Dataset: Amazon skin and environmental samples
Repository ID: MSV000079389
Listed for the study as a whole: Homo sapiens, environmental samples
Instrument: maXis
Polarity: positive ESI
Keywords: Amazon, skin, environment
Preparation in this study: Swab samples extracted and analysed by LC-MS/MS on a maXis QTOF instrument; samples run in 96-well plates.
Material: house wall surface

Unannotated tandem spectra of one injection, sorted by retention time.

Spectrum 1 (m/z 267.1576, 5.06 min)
Mass = 93.0702 99.0847 139.1134 147.1202 149.0283 163.1121 166.0681 167.1443 205.1978 213.1250 221.1522 231.1379 239.1460 249.1455 249.1849 251.2025 258.1385 267.1560
intensity = 0.10 0.09 0.09 0.14 0.08 0.16 0.11 0.08 0.07 0.13 0.15 0.13 0.10 0.22 0.08 0.10 0.07 1.00

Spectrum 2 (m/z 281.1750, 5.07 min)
Mass = 99.0457 107.0873 109.0305 124.0849 125.0956 149.0251 150.1449 182.1008 193.0891 232.0919 237.0793 245.1558 263.1623 263.2008 265.1442 265.1825 265.2109 273.1107
intensity = 0.99 0.68 0.97 0.56 0.59 0.60 0.69 0.52 0.52 0.52 0.59 0.70 0.99 0.59 1.00 0.61 0.52 0.53

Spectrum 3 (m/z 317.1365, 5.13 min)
Mass = 89.0580 97.0982 107.0721 145.0586 183.1735 197.1293 223.0771 226.2155 256.2748 280.2498 283.1235 283.1772 291.0651 295.1322 298.2670 298.7154 299.1850 317.1362
intensity = 0.05 0.09 0.05 0.06 0.08 0.06 0.06 0.14 0.06 0.05 0.05 0.05 0.06 0.06 0.09 0.06 0.05 1.00

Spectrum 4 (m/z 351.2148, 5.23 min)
Mass = 89.0618 92.0584 105.0743 125.1001 135.1189 177.0923 181.1176 193.1250 195.1209 249.0734 291.1935 305.1684 315.1889 331.1332 332.1942 349.1994 349.3296 351.2134
intensity = 0.19 0.09 0.09 0.09 0.10 0.15 0.10 0.13 0.09 0.10 0.12 0.09 0.09 0.09 0.10 0.28 0.30 1.00

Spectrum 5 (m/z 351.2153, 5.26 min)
Mass = 97.1008 99.0802 113.0996 125.0966 127.0756 151.0951 165.0934 175.1109 199.1665 240.1255 299.2001 317.2451 333.2940 334.2080 335.2199 349.1975 349.3310 351.2136
intensity = 0.10 0.09 0.10 0.14 0.11 0.17 0.09 0.10 0.09 0.09 0.10 0.09 0.10 0.12 0.09 0.17 0.10 1.00

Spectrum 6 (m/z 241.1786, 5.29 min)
Mass = 81.0679 97.0655 111.0800 121.0919 127.0747 135.1188 139.1110 141.0947 153.0928 170.0627 181.1243 193.1028 195.1760 207.1826 208.1165 217.1225 228.1022 241.1795
intensity = 0.11 0.13 0.11 0.11 0.12 0.12 0.20 0.15 0.24 0.11 0.12 0.14 0.16 0.12 0.14 0.11 0.11 1.00

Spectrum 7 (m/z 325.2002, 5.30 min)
Mass = 101.0576 105.0738 107.0844 116.0853 124.1169 125.0949 127.1092 169.1223 177.1263 181.1190 181.1603 289.1768 290.1857 306.2023 307.1941 309.2043 323.1943 325.1983
intensity = 0.41 0.44 0.41 0.46 0.45 0.60 0.45 0.56 0.68 0.39 0.39 0.65 0.42 0.44 1.00 0.81 0.54 0.96

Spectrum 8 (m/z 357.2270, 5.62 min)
Mass = 93.0682 111.0839 139.0784 153.0896 155.1080 157.0871 175.0936 277.2187 279.2275 304.2276 315.1841 323.2560 332.1929 337.2302 339.2521 355.2463 355.2825 357.2273
intensity = 0.09 0.10 0.08 0.09 0.14 0.14 0.10 0.13 0.15 0.11 0.09 0.10 0.14 0.09 0.12 0.15 0.28 1.00

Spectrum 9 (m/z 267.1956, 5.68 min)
Mass = 83.0850 99.0796 105.0697 107.0859 111.1168 122.0942 123.0803 133.0997 143.1042 151.1135 155.1099 215.1117 233.1469 233.1875 237.1771 249.1601 249.1853 267.1977
intensity = 0.31 0.46 0.47 0.38 0.44 0.30 0.35 0.41 0.30 0.42 0.50 0.33 0.32 0.50 0.31 0.35 1.00 0.96

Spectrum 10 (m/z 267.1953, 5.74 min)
Mass = 109.0993 113.0574 119.0818 121.0969 123.0818 127.1166 131.0853 133.1044 155.1070 207.1381 225.1884 231.1752 239.2003 245.1277 248.1330 249.1874 251.2014 267.1933
intensity = 0.34 0.39 0.39 0.44 0.34 0.30 0.32 0.30 0.70 0.30 0.49 0.39 0.33 0.40 0.40 0.85 0.47 1.00

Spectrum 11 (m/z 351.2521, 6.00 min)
Mass = 83.0524 95.0854 99.0445 110.1070 151.0965 152.0657 189.0906 191.1409 207.1168 235.0999 249.1549 277.2660 294.1086 331.2590 332.2213 333.2084 349.1957 351.2485
intensity = 0.34 0.34 0.35 0.40 0.42 0.33 0.43 0.34 0.36 0.33 0.35 0.34 0.35 0.63 0.35 0.68 0.46 1.00

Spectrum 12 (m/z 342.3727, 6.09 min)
Mass = 81.0733 99.0798 153.0528 153.0873 155.1420 156.1451 179.1085 186.2207 189.1289 233.1896 241.1525 307.2606 323.1761 323.2582 327.1943 340.2463 340.3561 342.3737
intensity = 0.12 0.18 0.16 0.15 0.33 0.11 0.14 0.20 0.10 0.13 0.12 0.14 0.11 0.11 0.36 0.12 0.63 1.00

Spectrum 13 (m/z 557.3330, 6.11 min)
Mass = 97.0983 107.0886 125.0965 143.1067 171.1049 189.1100 227.1289 228.1271 245.1400 293.2059 369.2237 385.2245 539.3156 539.3570 540.3253 541.3408 555.3349 555.3898
intensity = 0.34 0.35 0.40 0.36 0.61 0.34 0.57 0.53 0.53 0.38 0.59 0.65 1.00 0.36 0.53 0.40 0.36 0.44

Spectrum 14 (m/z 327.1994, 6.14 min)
Mass = 81.0691 91.0532 95.0867 98.9864 131.0863 153.1217 185.0282 187.0867 211.1070 223.0731 224.0772 252.1985 267.1744 307.2610 308.2657 311.2273 325.2727 327.2023
intensity = 0.27 0.27 0.24 0.39 0.30 0.26 0.24 0.23 0.27 0.33 0.30 0.24 0.30 0.49 0.52 0.27 0.36 1.00

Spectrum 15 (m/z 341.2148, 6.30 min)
Mass = 85.0995 91.0542 97.1021 105.0708 109.0995 131.1119 135.1188 155.1425 159.0111 171.0099 173.0990 199.0431 231.2113 237.2139 263.2447 323.2534 324.2060 341.2143
intensity = 0.10 0.26 0.15 0.10 0.09 0.10 0.14 0.18 0.14 0.24 0.09 0.10 0.10 0.10 0.17 0.14 0.12 1.00

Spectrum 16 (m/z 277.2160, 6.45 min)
Mass = 81.0715 117.0678 121.1011 123.1202 125.0601 135.0843 135.1189 147.0866 149.0224 151.1126 153.0934 171.1014 179.1494 187.1466 207.1370 236.1712 259.2657 277.2180
intensity = 0.28 0.24 0.22 0.21 0.23 0.25 0.29 0.23 0.58 0.55 0.23 0.33 0.31 0.22 0.34 0.23 0.26 1.00

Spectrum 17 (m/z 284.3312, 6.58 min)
Mass = 85.0995 97.0983 108.0887 109.1048 135.0865 147.1179 149.1356 151.1527 152.0302 163.1096 169.1152 191.0833 197.1629 219.2146 237.2232 249.2208 267.1953 284.3321
intensity = 0.03 0.03 0.04 0.06 0.03 0.03 0.03 0.04 0.04 0.03 0.03 0.03 0.03 0.04 0.03 0.03 0.03 1.00

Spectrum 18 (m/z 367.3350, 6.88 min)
Mass = 85.0335 95.0834 133.1035 135.1150 145.1046 147.1140 159.1163 165.0909 173.1320 185.1344 195.1304 219.2173 231.2145 249.8394 333.2385 348.6993 349.2921 367.3358
intensity = 0.12 0.29 0.15 0.15 0.33 0.15 0.17 0.13 0.17 0.12 0.15 0.12 0.13 0.16 0.15 0.13 0.19 1.00

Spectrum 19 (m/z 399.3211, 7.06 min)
Mass = 95.0846 109.0994 121.1014 135.1175 137.1305 163.1489 191.1784 192.1852 195.1365 199.0753 203.1809 207.1368 209.1539 217.1907 227.1264 299.1618 383.2982 397.3008
intensity = 0.49 0.60 0.44 1.00 0.42 0.40 0.81 0.48 0.59 0.44 0.88 0.39 0.90 0.49 0.48 0.57 0.53 0.63

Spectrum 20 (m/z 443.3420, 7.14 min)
Mass = 121.1045 145.1001 161.1325 189.1114 217.1933 247.2015 273.2585 283.2018 285.2178 397.3170 407.3319 425.3134 425.3424 426.3421 427.3486 441.3203 441.3612 443.3369
intensity = 0.15 0.14 0.15 0.18 0.16 0.16 0.14 0.18 0.22 0.14 0.23 0.18 0.21 0.19 0.14 0.13 0.15 1.00

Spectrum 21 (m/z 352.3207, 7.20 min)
Mass = 93.0703 95.0847 99.0830 109.1005 123.1225 135.1197 142.1568 209.1548 212.2044 227.1488 271.3300 319.6870 333.2815 335.2921 336.2883 336.3256 337.2752 352.3177
intensity = 0.55 0.87 0.43 0.55 0.42 0.40 0.66 0.43 0.47 0.50 0.42 0.43 0.43 0.60 0.52 0.41 0.67 1.00

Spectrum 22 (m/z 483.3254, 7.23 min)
Mass = 95.0841 109.1010 123.1186 145.1043 161.1391 177.0993 309.1824 423.3247 425.3061 429.2994 439.3208 463.3365 465.3773 467.3139 469.3299 481.3131 481.3455 483.3305
intensity = 0.08 0.08 0.08 0.10 0.08 0.08 0.10 0.12 0.09 0.09 0.12 0.09 0.09 0.12 0.25 0.14 0.21 1.00

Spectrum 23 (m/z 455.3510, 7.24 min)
Mass = 93.0702 105.0730 125.0640 135.1134 141.0876 145.1017 163.1136 187.1428 207.1723 215.1445 219.1775 277.2125 397.3256 435.3175 437.3393 439.3430 453.3293 455.3472
intensity = 0.26 0.16 0.19 0.16 0.17 0.20 0.16 0.21 0.26 0.17 0.17 0.27 0.22 0.16 0.25 0.26 0.33 1.00

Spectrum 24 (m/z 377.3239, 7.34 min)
Mass = 89.0600 109.1027 123.0893 125.1346 133.0847 134.0833 134.1018 157.1005 159.1171 169.0869 177.1135 178.1176 183.1149 203.1111 359.1412 374.2652 375.3026 377.3205
intensity = 0.16 0.18 0.11 0.12 0.13 0.11 0.11 0.15 0.16 0.11 0.11 0.11 0.10 0.11 0.11 0.11 0.35 1.00

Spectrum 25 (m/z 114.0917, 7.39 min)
Mass = 113.0744 113.5929 114.0919 114.1211 114.3633 114.4569
intensity = 0.10 0.07 1.00 0.02 0.07 0.04

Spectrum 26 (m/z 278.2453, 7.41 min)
Mass = 83.0868 107.0844 109.0975 123.1289 145.1184 149.0238 149.0483 150.0333 153.1266 164.1063 167.0687 179.0712 185.1096 207.1339 235.1944 243.2193 260.1208 278.2484
intensity = 0.08 0.07 0.06 0.07 0.06 1.00 0.09 0.08 0.06 0.07 0.07 0.10 0.08 0.08 0.06 0.08 0.07 0.56

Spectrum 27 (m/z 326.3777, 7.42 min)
Mass = 81.0696 97.1011 99.0462 107.0886 109.1011 123.1154 133.1021 153.0577 161.1453 169.1229 193.1553 197.1488 245.2330 254.2738 283.1627 285.2764 301.7052 326.3777
intensity = 0.06 0.09 0.07 0.06 0.15 0.06 0.07 0.06 0.08 0.07 0.08 0.06 0.11 0.06 0.06 0.08 0.06 1.00

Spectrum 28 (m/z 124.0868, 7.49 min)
Mass = 91.0294 124.0869
intensity = 0.12 1.00

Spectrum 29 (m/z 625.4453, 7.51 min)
Mass = 137.1337 155.1406 171.1052 177.1293 183.1217 199.1484 201.1636 215.1367 223.1465 227.1349 227.1775 229.1590 319.2441 411.3646 435.3266 437.3443 545.3987 625.4531
intensity = 0.35 0.23 0.22 0.21 0.25 0.22 0.22 0.33 0.20 0.20 0.20 0.22 0.22 0.21 0.29 0.75 0.75 1.00

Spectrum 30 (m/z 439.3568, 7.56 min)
Mass = 92.0623 109.0986 123.1192 171.0833 191.1460 203.1451 211.1736 217.1568 271.1597 282.2793 311.2623 313.2304 409.3501 410.3432 421.3462 423.2874 423.3552 439.3537
intensity = 0.13 0.26 0.18 0.13 0.23 0.19 0.18 0.14 0.16 0.13 0.13 0.15 0.21 0.14 0.29 0.16 0.15 1.00
